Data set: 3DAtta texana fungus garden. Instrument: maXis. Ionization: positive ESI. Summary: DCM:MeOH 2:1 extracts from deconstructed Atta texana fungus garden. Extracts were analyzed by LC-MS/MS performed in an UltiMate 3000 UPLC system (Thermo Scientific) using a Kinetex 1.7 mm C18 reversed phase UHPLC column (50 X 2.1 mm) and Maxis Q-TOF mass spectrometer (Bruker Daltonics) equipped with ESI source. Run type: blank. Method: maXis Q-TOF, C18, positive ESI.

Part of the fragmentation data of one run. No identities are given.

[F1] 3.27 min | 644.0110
127.0765 10
256.0404 11
417.1343 10
437.1650 10
582.0109 15
582.1634 10
602.0175 86
603.0314 25
639.9781 10
644.0139 100

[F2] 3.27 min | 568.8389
129.1114 10
140.0662 9
226.1155 21
230.1144 100
233.1257 10
260.1276 9
273.1088 10
339.1965 23
468.2382 10
469.2563 13

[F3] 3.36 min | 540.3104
183.1095 18
200.1381 87
215.1387 100
228.1315 19
308.1935 21
365.2227 16
379.1445 12
409.2467 25
426.2635 14
519.2950 12

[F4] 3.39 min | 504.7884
213.0835 23
226.1176 54
229.1652 12
230.1140 100
231.1195 21
325.1829 19
339.2029 30
354.1702 18
438.2743 14
468.2380 37

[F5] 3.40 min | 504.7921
133.0641 12
197.1358 13
198.1259 14
213.0891 25
230.1141 100
231.1125 9
243.1452 11
305.1376 12
339.2017 16
468.2433 23

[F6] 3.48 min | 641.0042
110.0741 12
213.0802 9
234.1290 11
330.7078 10
349.0882 11
416.1675 13
421.1511 11
602.0217 100
637.9725 11
641.0005 35

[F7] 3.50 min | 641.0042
205.1148 11
233.9660 13
247.0500 14
273.0289 12
386.0738 11
497.1470 13
539.9953 13
543.9433 11
602.0239 100
603.0148 12

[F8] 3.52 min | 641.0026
286.9520 14
328.9926 13
459.6978 14
468.0862 17
488.5628 14
507.2278 13
602.0211 100
622.2000 13
637.9670 18
640.9944 18

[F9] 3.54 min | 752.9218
215.1379 100
340.1598 31
453.2462 17
522.2733 20
622.0204 18
635.3477 24
636.3329 18
638.3487 29
653.3671 63
654.3658 21

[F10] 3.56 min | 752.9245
173.1267 12
215.1382 100
226.1208 21
316.1860 20
340.1632 14
357.1896 13
622.0344 17
638.3459 12
653.3621 30
654.3578 12

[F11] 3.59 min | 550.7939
136.0748 23
183.1497 16
230.1144 100
231.1177 17
235.1462 27
245.1256 21
252.1344 12
263.1372 12
337.2212 45
365.2174 19

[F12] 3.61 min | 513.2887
120.0796 13
171.1490 34
195.1096 12
217.1364 14
245.1133 100
246.1165 12
342.1837 33
358.2153 11
427.2725 17
455.2640 34

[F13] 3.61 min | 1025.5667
455.2708 10
486.2644 11
583.3232 37
584.3279 14
781.4559 62
782.4622 20
827.4321 100
828.4305 30
829.4495 10
1025.5645 40

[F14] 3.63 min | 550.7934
136.0765 25
213.0880 16
217.1319 25
230.1141 100
235.1431 20
252.1322 16
263.1391 9
337.2234 50
338.2191 11
365.2169 20

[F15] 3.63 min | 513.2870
171.1476 14
199.1423 15
245.1152 100
246.1244 13
355.1644 14
427.2681 27
455.2600 43
456.2632 28
472.2972 14
486.2728 18

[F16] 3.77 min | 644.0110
177.0488 9
227.1165 13
329.9675 10
332.9294 14
390.2054 8
540.0045 14
580.8764 8
602.0306 50
603.0333 11
644.0164 100

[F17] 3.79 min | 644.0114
143.1063 8
242.1434 9
288.9362 10
299.1154 8
459.9816 13
460.0111 8
582.0115 10
602.0223 61
603.0291 11
644.0095 100

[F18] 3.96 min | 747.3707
231.1119 11
233.1309 100
234.1324 16
261.1258 26
344.1967 14
376.1887 34
469.2457 22
483.0399 10
622.0200 16
640.7866 11

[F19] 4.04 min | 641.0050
217.1349 9
283.1215 8
319.9857 10
387.1791 8
561.9983 18
602.0226 100
603.0333 12
622.0119 17
639.3553 9
641.0078 21

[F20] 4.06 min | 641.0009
140.0690 11
268.1705 13
384.0681 11
462.9993 12
518.1121 12
539.0029 12
582.0159 12
602.0291 100
603.0187 19
640.9974 38

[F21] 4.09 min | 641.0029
107.0869 16
267.0156 17
315.0675 16
320.0014 16
389.0653 20
538.8826 16
602.0177 100
603.0054 22
612.0208 16
641.0043 21

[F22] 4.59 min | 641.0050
179.1139 11
238.9940 10
256.0588 10
317.1018 10
320.0064 11
382.1284 10
395.2329 11
582.0060 12
602.0286 100
603.0325 16

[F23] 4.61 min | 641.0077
249.1518 8
274.9190 10
284.8523 9
285.1739 9
316.1486 8
338.2076 7
387.1765 8
501.1316 8
602.0228 100
641.0041 15

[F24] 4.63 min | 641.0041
134.1003 10
165.1015 11
205.1192 11
327.2417 10
384.2089 10
412.0428 11
596.5377 11
602.0208 100
631.0111 14
639.3951 12

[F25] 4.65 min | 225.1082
105.0720 14
151.0253 14
191.0013 50
192.0001 21
192.9815 12
206.9013 12
207.0311 45
208.0370 38
209.0085 100
210.0143 32

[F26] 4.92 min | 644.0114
123.0827 11
143.0383 9
175.1469 10
194.8657 10
310.9963 10
367.9951 10
423.0260 10
602.0252 81
603.0205 20
644.0125 100

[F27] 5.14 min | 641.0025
133.9787 11
135.0828 10
178.0990 10
322.2293 10
345.9955 13
455.9877 11
459.2076 10
560.9840 10
602.0194 100
603.0135 15

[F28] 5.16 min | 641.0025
169.1313 22
261.1428 19
357.1585 18
445.9026 22
535.9609 18
574.9982 19
578.0472 18
582.0350 24
601.7667 18
602.0159 100

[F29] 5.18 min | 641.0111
97.0634 58
123.0414 43
249.1462 37
250.1021 46
256.0684 41
260.0803 48
367.1026 37
602.0194 100
603.0215 49
641.0101 35

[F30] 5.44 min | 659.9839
107.0474 11
135.0795 100
136.0832 11
191.1043 15
209.1208 63
305.1311 12
325.1788 23
493.2592 31
494.2621 11
586.2549 10

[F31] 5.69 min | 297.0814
207.0345 16
225.0441 28
248.9867 9
265.0209 26
267.0007 22
268.0014 16
281.0510 35
283.0291 100
284.0276 11
285.0261 13

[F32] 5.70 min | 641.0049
173.1356 23
259.1192 23
289.1730 22
363.1717 22
396.2220 27
427.2780 23
515.1495 23
576.7272 22
602.0254 100
640.9962 33

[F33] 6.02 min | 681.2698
135.0411 9
155.0923 9
258.9223 11
309.1566 9
335.1783 9
349.2542 9
591.2810 14
592.2824 9
622.0352 22
681.2748 100

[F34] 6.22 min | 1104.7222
193.1239 12
278.1413 19
335.1904 19
336.0846 11
405.2276 11
665.6539 18
682.6356 100
683.6337 42
684.6482 14
1084.8540 11

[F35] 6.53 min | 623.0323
331.9528 15
393.9697 25
413.9767 16
415.9738 16
455.9870 22
475.9949 22
477.9887 40
540.0065 97
558.0153 35
623.0322 100

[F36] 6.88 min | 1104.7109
159.0811 5
485.3174 5
646.6183 7
664.6276 11
665.6510 5
680.6547 7
682.6339 100
683.6411 47
684.6479 14
942.6796 5

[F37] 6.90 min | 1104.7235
340.2872 5
398.0969 5
433.2086 5
434.1461 5
485.2789 5
666.6185 5
682.6307 100
683.6402 36
684.6535 21
943.6576 5

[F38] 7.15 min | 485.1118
96.0921 9
225.0443 15
226.0583 8
227.0385 12
228.0691 9
245.1620 9
300.0707 9
301.0574 18
410.9130 7
485.1187 100

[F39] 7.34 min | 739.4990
133.0650 76
145.0996 94
155.0627 68
184.0727 84
189.1301 70
194.0894 99
319.1891 80
343.2362 72
599.5021 100
739.5045 82

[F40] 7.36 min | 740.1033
125.0939 12
127.1108 10
170.0862 13
185.0796 23
202.0763 11
264.0963 11
301.0228 10
554.0151 13
607.4177 11
740.0944 100

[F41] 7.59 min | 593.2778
133.1099 8
159.1334 6
302.2123 6
315.1613 6
434.2499 6
460.2265 8
533.2607 18
534.2530 8
591.3980 17
593.2746 100

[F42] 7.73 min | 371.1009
167.0544 22
266.9964 36
267.9983 25
268.9802 19
285.0089 100
287.0061 22
299.0630 39
300.0685 24
303.0201 20
304.0259 20

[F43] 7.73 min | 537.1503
223.0628 51
225.0432 58
266.9980 23
268.9826 18
281.0509 18
285.0110 73
299.0612 92
300.0627 22
355.0702 100
356.0674 25

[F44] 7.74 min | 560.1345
225.0571 15
226.0419 13
226.0701 9
268.9858 15
285.0059 11
286.0139 13
301.0584 9
357.0680 16
358.0758 19
560.1326 100

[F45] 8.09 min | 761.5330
95.0847 11
141.0937 11
159.1215 17
175.1411 11
184.0736 100
185.0778 14
239.2374 11
575.5040 90
576.5106 31
577.5120 11

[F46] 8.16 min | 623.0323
331.9521 14
393.9711 22
413.9749 13
455.9873 16
475.9932 25
477.9893 37
540.0060 90
541.0099 14
558.0146 30
623.0314 100

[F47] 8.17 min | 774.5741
95.0834 12
109.0677 10
125.0581 10
173.1370 14
184.0730 100
252.9416 10
265.1392 11
289.1346 12
589.5286 20
772.5453 11

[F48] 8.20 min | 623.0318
331.9565 17
393.9701 27
413.9751 14
455.9865 21
475.9948 27
477.9884 30
540.0039 94
541.0070 16
558.0180 36
623.0321 100

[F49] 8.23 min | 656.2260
223.0663 17
285.0088 12
299.0582 17
355.0725 100
356.0703 19
357.0673 17
359.0269 34
371.1003 25
459.3322 14
485.3549 15

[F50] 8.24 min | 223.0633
137.0937 46
142.0968 48
155.9721 42
176.1148 38
178.0956 39
179.9620 39
181.0816 47
191.0034 84
207.0311 100
209.0227 86

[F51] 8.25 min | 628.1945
167.0538 15
223.0640 50
225.0435 49
285.0092 63
299.0601 75
300.0623 20
355.0683 100
356.0710 35
359.0278 28
371.0997 18

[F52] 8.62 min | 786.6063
133.1044 7
137.1304 8
149.1012 8
183.1035 12
184.0733 100
185.0706 11
201.1628 7
233.1084 7
333.2111 7
631.4830 11

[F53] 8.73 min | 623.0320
351.9598 13
393.9711 27
413.9756 18
415.9720 17
455.9874 20
475.9920 21
477.9891 45
540.0042 100
558.0159 33
623.0320 97

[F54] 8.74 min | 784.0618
125.1334 16
175.1318 39
184.0735 100
185.0740 15
186.1199 24
189.1777 14
208.0014 16
233.1748 20
291.2133 20
781.5634 19

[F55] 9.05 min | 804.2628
285.0096 36
299.0612 41
300.0656 20
355.0690 100
356.0800 25
359.0282 34
371.1008 22
423.3662 30
467.1020 24
541.1163 24

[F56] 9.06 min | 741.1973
167.0531 69
225.0457 31
239.0934 59
281.0475 28
299.0592 100
300.0607 26
301.0600 22
341.0131 18
355.0750 22
359.0293 56

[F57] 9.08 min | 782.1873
184.0737 41
223.0639 41
281.0483 30
299.0615 70
302.0632 28
355.0696 49
356.0769 46
357.0701 100
358.0661 39
361.0334 31

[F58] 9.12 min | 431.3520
151.0742 30
163.1099 25
165.0540 21
165.0905 66
167.0722 100
177.0885 47
191.1041 24
193.0820 27
203.1038 22
207.1046 42

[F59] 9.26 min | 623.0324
353.9554 13
393.9683 14
413.9777 16
415.9735 15
455.9897 15
475.9924 27
477.9892 32
540.0059 98
558.0172 47
623.0322 100

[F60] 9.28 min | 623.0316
331.9539 11
393.9658 23
415.9689 13
455.9813 16
475.9948 34
477.9886 35
540.0049 100
541.0070 12
558.0156 38
623.0308 87

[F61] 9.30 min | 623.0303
393.9706 23
413.9763 18
415.9716 17
455.9915 23
475.9952 28
477.9875 30
540.0074 100
541.0078 14
558.0124 25
623.0329 80

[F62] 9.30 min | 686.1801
223.0633 61
225.0432 44
281.0497 13
286.0093 16
299.0597 51
300.0613 17
355.0675 100
356.0689 17
359.0312 11
371.0970 14

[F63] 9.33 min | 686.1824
181.1299 29
223.0641 53
224.0658 26
225.0458 20
226.0442 19
285.0049 29
299.0615 98
300.0659 28
355.0685 100
429.0990 20

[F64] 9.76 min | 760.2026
223.0641 61
225.0445 31
281.0494 20
285.0061 24
299.0607 74
300.0597 20
355.0700 100
356.0728 36
359.0266 20
371.0971 18

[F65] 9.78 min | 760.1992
223.0617 47
225.0453 19
285.0084 30
299.0611 77
355.0686 100
356.0702 30
357.0675 16
359.0286 19
371.1029 24
429.0870 19

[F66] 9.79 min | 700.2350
223.0635 50
225.0427 20
281.0507 19
285.0082 42
299.0615 70
355.0704 100
356.0722 35
357.0733 17
359.0276 74
429.0902 28

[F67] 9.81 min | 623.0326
393.9801 20
413.9723 15
455.9883 24
475.9933 15
477.9900 44
540.0082 100
541.0084 13
558.0154 40
621.4269 10
623.0297 83

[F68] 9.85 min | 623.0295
351.9596 23
393.9656 20
455.9890 23
475.9953 26
477.9893 38
540.0043 84
541.0098 15
558.0124 27
559.0338 14
623.0316 100

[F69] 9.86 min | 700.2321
149.0476 17
179.0729 13
223.0572 17
281.0545 15
299.0576 66
300.0611 14
341.0164 17
355.0674 100
356.0701 36
371.0948 19

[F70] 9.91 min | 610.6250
203.1123 13
281.2928 18
282.2789 100
299.3080 48
300.3056 19
309.3213 25
310.3094 88
311.3120 18
327.3357 44
565.5606 32

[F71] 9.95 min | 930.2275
299.0638 47
300.0635 41
355.0686 89
356.0695 88
357.0684 100
359.0305 58
361.0241 45
371.1019 42
373.0955 39
930.2282 48

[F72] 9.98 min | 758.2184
167.0571 44
225.0416 22
239.0938 42
299.0607 100
300.0592 27
344.9709 22
355.0683 45
359.0265 75
415.0359 49
504.1065 31

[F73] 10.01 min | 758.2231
167.0563 43
225.0432 28
239.0925 43
281.0512 27
299.0611 100
300.0626 25
355.0718 29
359.0274 60
415.0357 40
429.0924 27

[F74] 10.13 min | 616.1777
239.0938 38
240.0955 33
241.0932 42
287.0070 40
300.0609 28
301.0577 50
356.0693 47
357.0680 100
358.0664 73
359.0662 41

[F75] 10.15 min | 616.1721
239.0930 46
240.0959 45
241.0918 44
285.0100 45
287.0074 45
299.0600 44
301.0609 57
356.0701 44
357.0663 100
358.0704 88

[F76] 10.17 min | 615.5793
149.0457 17
167.0547 18
287.0029 15
289.0107 18
299.0656 19
301.0607 21
355.0691 22
357.0701 33
358.0664 26
615.5795 100

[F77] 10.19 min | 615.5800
239.0913 14
241.1009 12
287.0081 22
300.0572 10
355.0695 10
356.0726 13
357.0715 10
358.0641 10
421.9941 12
615.5754 100

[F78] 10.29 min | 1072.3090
223.0668 22
299.0586 29
355.0703 100
356.0627 21
359.0294 35
371.1031 40
372.0943 17
373.0955 18
429.0814 30
445.1184 27

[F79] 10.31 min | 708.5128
439.2012 23
495.2672 100
496.2685 42
551.3305 90
552.3327 41
607.3920 76
608.3935 31
663.4529 62
664.4578 22
665.4567 9

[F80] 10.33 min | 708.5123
439.2058 16
495.2646 81
496.2638 11
551.3258 100
552.3320 31
607.3897 60
608.3930 20
609.3965 7
663.4518 37
664.4633 16

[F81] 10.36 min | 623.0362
331.9551 15
352.9372 20
393.9718 17
456.0055 15
475.9950 23
477.9883 58
540.0058 92
540.9990 23
558.0093 40
623.0370 100

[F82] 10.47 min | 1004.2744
299.0616 46
355.0691 100
356.0697 66
357.0675 76
359.0269 39
360.0309 33
361.0280 36
371.0996 36
373.0944 36
431.0865 38

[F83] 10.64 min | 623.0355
246.9797 20
393.9679 35
413.9780 22
455.9885 40
475.9918 29
477.9965 29
540.0067 100
558.0197 39
559.0287 25
623.0294 100

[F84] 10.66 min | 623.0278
282.2820 15
309.9528 19
331.9507 18
393.9839 16
455.9767 17
475.9893 22
477.9930 32
540.0043 100
558.0138 21
623.0344 86

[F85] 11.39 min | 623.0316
135.1203 16
248.9821 22
331.9562 18
395.9579 21
456.9950 17
476.0221 16
477.9802 33
540.0034 100
558.0197 74
623.0341 67

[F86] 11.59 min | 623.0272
245.9289 28
248.9710 21
353.9415 38
455.9886 78
475.9885 33
477.9900 49
540.0065 100
541.0183 25
558.0224 21
587.1918 24

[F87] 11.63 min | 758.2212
167.0557 62
225.0418 30
239.0950 49
299.0613 100
341.0182 22
355.0688 35
359.0293 68
415.0374 37
429.0881 40
503.1096 22

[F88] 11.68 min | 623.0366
159.1214 13
287.9652 12
329.9623 23
351.9696 12
413.9704 12
455.9935 17
477.9913 27
540.0111 40
620.3982 16
623.0323 100

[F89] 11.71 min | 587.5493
109.0673 9
185.1238 8
190.1073 8
195.0598 8
290.1517 9
331.2660 8
403.2614 8
468.2824 10
502.2745 9
587.5465 100

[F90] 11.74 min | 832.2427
149.0484 13
167.0574 33
221.0801 16
239.0931 26
299.0609 60
300.0690 15
355.0692 100
356.0685 38
359.0290 30
415.0374 18

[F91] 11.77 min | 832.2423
167.0591 27
221.0889 21
225.0441 24
239.0935 58
285.0058 20
299.0604 75
355.0718 100
356.0700 49
359.0290 50
415.0369 30

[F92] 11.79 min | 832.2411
167.0552 22
225.0421 17
239.0947 40
285.0085 16
299.0642 42
355.0701 100
356.0684 19
357.0652 17
359.0290 28
415.0343 21

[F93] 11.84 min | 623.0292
122.1038 28
155.0809 17
331.9482 20
413.9810 18
455.9819 45
477.9940 36
540.0023 100
558.0185 35
558.9902 19
623.0383 92

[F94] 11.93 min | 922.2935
285.0086 18
299.0612 37
355.0685 100
356.0684 43
359.0283 29
360.0292 23
361.0242 17
371.1010 47
373.0851 20
429.0869 32

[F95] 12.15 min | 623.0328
351.9589 11
393.9669 13
413.9743 23
415.9698 17
455.9858 11
475.9984 21
477.9867 44
540.0068 100
558.0117 23
623.0286 91

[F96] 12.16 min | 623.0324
331.9521 12
393.9701 22
413.9658 10
415.9707 12
455.9860 23
475.9917 27
477.9849 26
540.0070 81
558.0139 20
623.0298 100

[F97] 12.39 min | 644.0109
124.0780 11
133.1048 12
145.0989 11
353.1847 11
377.1877 12
435.7066 10
525.7736 11
541.7606 10
578.8205 12
644.0087 100

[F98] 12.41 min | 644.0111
123.1174 9
128.1221 9
176.0687 10
189.0213 9
216.0246 8
359.7684 8
507.6872 8
553.7587 8
621.5618 9
644.0097 100

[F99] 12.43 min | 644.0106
112.0468 11
133.9700 10
197.0136 10
222.9023 10
267.0863 11
467.1331 10
468.7915 13
479.4247 10
517.8476 11
644.0107 100

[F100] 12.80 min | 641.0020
309.1817 26
412.0204 27
493.3968 27
494.7769 30
518.0030 26
518.1879 26
538.4084 28
588.9792 45
602.0137 100
622.0259 42

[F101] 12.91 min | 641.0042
266.0879 18
369.0941 18
447.0484 20
458.7428 18
500.8233 20
589.9653 19
602.0164 100
622.0060 21
623.0244 21
641.0073 49

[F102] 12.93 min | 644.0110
125.9925 7
307.1508 8
354.9924 8
413.9764 8
517.9889 10
602.0191 22
619.9648 8
622.0316 13
623.0479 7
644.0093 100

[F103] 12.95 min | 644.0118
290.9290 8
372.0228 7
373.9160 9
433.8994 11
461.3378 7
462.0158 8
602.0190 41
602.3080 7
622.0175 10
644.0132 100

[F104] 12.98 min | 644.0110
125.9919 6
189.9653 8
195.0230 8
331.0858 7
361.8535 8
402.7560 7
406.9315 7
472.0083 7
602.0121 15
644.0101 100

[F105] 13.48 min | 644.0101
225.1296 7
262.9971 8
322.8167 7
330.9459 8
395.0670 9
499.1768 9
562.0258 8
602.0186 19
603.0081 7
644.0099 100

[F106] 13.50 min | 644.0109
218.1231 5
267.0119 5
297.9986 7
333.7623 5
420.9007 6
473.0571 5
493.1649 5
602.0212 21
603.0368 5
644.0090 100

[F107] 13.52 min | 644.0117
223.0931 7
337.9475 6
440.3741 6
479.0318 6
515.1725 6
575.7256 8
582.0172 6
602.0220 20
603.0355 14
644.0095 100

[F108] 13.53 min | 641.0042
291.1930 15
367.9523 17
411.1688 21
424.1186 15
535.3347 20
602.0194 100
603.0223 18
603.0493 18
623.1567 20
641.0107 15

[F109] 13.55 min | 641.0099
183.9525 21
203.0728 19
377.0597 20
393.0052 20
456.0001 21
582.0247 22
602.0300 100
603.0255 50
621.1713 20
637.9677 18

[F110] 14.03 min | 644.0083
181.0837 9
238.9548 7
273.0169 8
317.0952 7
475.9918 7
518.0044 13
540.0088 13
602.0194 54
640.9901 9
644.0093 100
